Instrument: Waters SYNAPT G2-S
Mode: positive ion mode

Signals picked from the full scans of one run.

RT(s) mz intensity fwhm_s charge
37 129.014 1.3e4 20 -
37 144.991 4.3e3 15 -
42 114.066 1.9e5 20 -
42 162.112 7.1e4 20 -
42 136.048 2.5e4 20 -
42 139.058 2.1e4 20 -
42 118.086 1.4e4 17 -
46 212.103 2.8e4 17 -
46 141.066 2.7e4 20 -
46 164.920 9.6e3 17 -
46 332.094 2.4e3 24 -
51 169.035 1.8e5 13 -
51 142.086 5.5e4 13 -
51 144.102 4.7e4 12 1
51 145.049 4.2e4 13 -
51 166.050 3.3e4 25 -
51 182.080 2.3e4 13 -
51 112.039 1.4e4 13 -
51 217.155 1.3e4 25 -
51 130.050 1.2e4 17 -
51 100.076 1.1e4 22 -
51 150.055 8.9e3 17 -
51 116.071 8.0e3 17 -
51 166.086 6.7e3 25 -
51 125.071 6.4e3 17 -
51 140.070 5.3e3 17 -
51 138.091 4.7e3 13 -
51 114.055 4.4e3 13 -
51 156.077 3.8e3 17 -
51 123.055 3.3e3 13 -
51 155.081 3.1e3 17 -
51 114.091 3.0e3 13 -
51 167.031 2.9e3 17 -
51 160.096 2.6e3 40 -
51 112.050 2.5e3 17 -
51 184.096 2.5e3 24 -
51 187.107 2.3e3 20 -
51 217.068 2.2e3 24 -
51 263.110 2.2e3 20 -
54 267.058 8.4e3 12 -
54 221.092 6.1e3 12 -
54 175.086 5.7e3 12 -
54 142.939 3.0e3 17 -
54 158.060 2.5e3 12 -
59 215.016 1.2e5 15 1
59 393.981 1.7e4 15 -
59 236.998 1.4e4 15 -
59 423.007 9.3e3 15 -
59 437.971 3.6e3 15 -
59 328.952 3.0e3 12 -
59 252.971 2.5e3 12 -
59 132.987 2.5e3 28 -
62 211.071 2.8e4 23 1
62 201.955 1.1e4 20 -
62 165.066 5.3e3 20 -
62 290.134 3.3e3 23 -
62 312.116 2.2e3 20 -
66 167.056 9.2e4 20 1
66 110.035 1.1e4 20 -
66 248.149 5.3e3 20 -
66 226.118 2.6e3 20 -
70 344.058 1.4e4 16 -
70 160.108 1.3e4 16 -
70 122.096 1.2e4 16 -
70 116.107 5.0e3 16 -
70 268.970 4.6e3 20 -
70 152.032 4.1e3 16 -
70 165.054 3.8e3 16 -
70 180.102 2.3e3 16 -
70 143.033 2.2e3 16 -
74 241.154 2.6e4 31 -
74 284.020 9.3e3 16 -
74 340.102 9.0e3 20 1
74 136.076 7.9e3 20 -
74 204.063 4.8e3 16 -
74 306.002 4.1e3 23 -
74 231.084 2.6e3 28 -
74 112.051 2.5e3 16 -
74 119.016 2.2e3 12 -
79 367.149 2.1e4 16 1
79 139.003 1.6e4 16 1
79 157.013 4.6e3 16 -
79 199.108 3.7e3 20 -
79 245.160 3.6e3 16 -
79 136.062 3.0e3 21 -
79 389.131 2.7e3 16 1
79 185.092 2.7e3 20 -
79 247.107 2.6e3 21 -
82 136.039 1.6e4 16 -
82 154.050 5.0e3 16 -
82 300.107 5.0e3 16 -
82 169.133 4.2e3 16 -
82 175.048 4.0e3 12 -
82 156.138 3.0e3 16 -
82 164.107 2.8e3 16 -
87 153.066 1.8e5 15 1
87 174.124 8.2e4 20 1
87 173.078 2.4e4 15 -
87 326.086 8.2e3 15 -
87 325.052 4.1e3 24 -
87 330.058 2.9e3 15 -
87 104.071 2.4e3 15 -
87 108.044 2.2e3 15 -
90 182.067 1.3e4 12 -
90 218.081 8.0e3 16 -
90 148.039 3.3e3 16 -
90 252.108 2.2e3 12 -
94 276.144 3.2e4 15 -
94 343.063 3.1e4 15 1
94 166.050 9.9e3 12 -
94 257.113 8.7e3 15 1
94 239.100 7.1e3 15 -
94 127.039 5.0e3 23 1
94 187.057 4.1e3 15 -
94 365.044 3.5e3 15 -
94 167.032 3.1e3 15 -
94 279.094 2.2e3 36 -
98 260.149 2.6e4 13 -
98 203.081 2.1e4 16 -
98 221.091 1.2e4 16 -
98 175.086 9.8e3 16 -
98 139.050 9.2e3 20 -
98 145.049 5.8e3 16 -
98 130.065 5.5e3 16 -
98 157.076 4.7e3 20 -
98 158.060 4.2e3 20 -
98 159.065 3.1e3 20 -
102 183.051 1.9e5 13 -
102 286.128 3.3e4 21 -
102 252.072 1.0e4 16 -
102 124.051 6.3e3 13 -
102 150.091 5.2e3 21 -
102 126.029 4.0e3 13 -
102 140.070 3.2e3 45 -
102 384.186 2.6e3 21 -
107 167.056 3.3e5 17 1
107 154.050 6.9e4 13 1
107 180.088 6.1e4 13 -
107 262.164 4.4e4 17 -
107 166.072 3.3e4 17 -
107 288.143 1.9e4 13 -
107 152.033 9.7e3 29 -
107 357.103 9.7e3 17 -
107 171.087 9.6e3 12 -
107 384.114 8.7e3 16 -
107 125.023 8.1e3 17 -
107 222.074 7.2e3 25 -
107 272.123 6.7e3 17 -
107 149.045 4.8e3 12 -
107 187.108 4.2e3 28 -
107 206.081 3.8e3 50 -
107 143.034 3.6e3 17 -
107 137.045 2.8e3 28 -
107 341.048 2.8e3 17 -
107 200.091 2.4e3 20 -
107 191.081 2.2e3 32 -
110 367.149 2.1e5 17 -
110 340.101 3.9e4 20 -
110 247.107 2.0e4 15 -
110 181.096 1.9e4 17 -
110 165.066 1.6e4 13 -
110 163.086 1.2e4 17 -
110 118.086 1.0e4 17 -
110 291.094 7.9e3 20 -
110 230.080 7.0e3 24 -
110 178.123 6.5e3 13 -
110 169.097 5.8e3 24 -
110 154.060 4.9e3 32 -
110 197.044 4.8e3 28 -
110 160.075 4.0e3 32 -
110 138.091 3.4e3 33 -
110 212.091 3.0e3 37 -
110 213.087 2.9e3 17 -
110 150.055 2.8e3 37 -
110 220.060 2.5e3 29 -
115 290.159 1.9e5 12 -
115 242.100 1.7e5 20 -
115 184.097 3.0e4 20 -
115 182.078 2.2e4 20 -
115 227.102 1.9e4 12 -
115 170.080 1.6e4 12 -
115 217.104 1.3e4 15 -
115 130.050 1.0e4 24 -
115 279.133 9.1e3 12 -
115 164.107 8.9e3 17 -
115 116.071 7.4e3 29 -
115 196.096 6.5e3 20 -
115 209.092 6.4e3 20 -
115 171.063 6.3e3 24 -
115 224.090 6.1e3 15 -
115 213.074 6.0e3 20 -
115 192.102 5.1e3 33 -
115 124.076 4.5e3 17 -
115 208.096 4.2e3 32 -
115 353.085 4.1e3 20 -
115 194.117 3.9e3 25 -
115 113.059 3.9e3 12 -
115 178.086 3.9e3 29 -
115 107.049 3.5e3 29 -
115 135.043 3.4e3 29 -
